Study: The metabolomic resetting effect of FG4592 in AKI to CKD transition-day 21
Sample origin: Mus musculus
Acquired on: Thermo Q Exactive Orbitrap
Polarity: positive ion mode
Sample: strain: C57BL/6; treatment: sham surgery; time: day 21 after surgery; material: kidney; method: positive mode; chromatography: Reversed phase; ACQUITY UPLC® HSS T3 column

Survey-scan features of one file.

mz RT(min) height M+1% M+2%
246.2 11.99 2.5e6 13 5
183.0 11.99 1.8e6 6 -
136.1 11.99 1.2e6 - -
181.0 11.99 1.1e6 - -
89.5 11.99 7.7e5 - -
195.1 11.99 5.0e5 - -
198.0 11.99 4.9e5 - -
141.1 11.99 4.9e5 - -
322.2 11.99 4.8e5 - -
297.3 11.99 4.2e5 - -
183.0 11.99 3.4e5 - -
277.2 11.99 2.9e5 - -
130.2 11.99 2.7e5 - -
125.1 11.99 2.6e5 - -
758.6 12.01 6.3e5 - -
194.1 12.01 5.0e5 - -
193.1 12.01 4.4e5 - -
172.2 12.01 2.6e5 - -
434.3 12.01 2.2e5 - -
132.1 12.04 2.9e6 7 3
114.1 12.04 1.4e6 - -
427.3 12.04 1.3e6 24 -
130.1 12.04 7.0e5 - -
351.2 12.04 3.9e5 - -
398.4 12.04 3.6e5 - -
206.1 12.04 3.1e5 - -
348.3 12.04 2.2e5 - -
216.0 12.04 1.9e5 - -
256.3 12.06 3.2e6 17 -
139.1 12.06 1.6e6 16 -
88.1 12.06 6.3e5 - -
483.3 12.06 6.0e5 - -
181.1 12.06 3.2e5 - -
302.2 12.06 2.6e5 - -
169.1 12.06 2.4e5 - -
466.3 12.06 2.3e5 - -
335.2 12.06 2.2e5 - -
337.3 12.06 1.9e5 - -
112.0 12.09 2.1e6 - -
233.1 12.09 3.5e5 - -
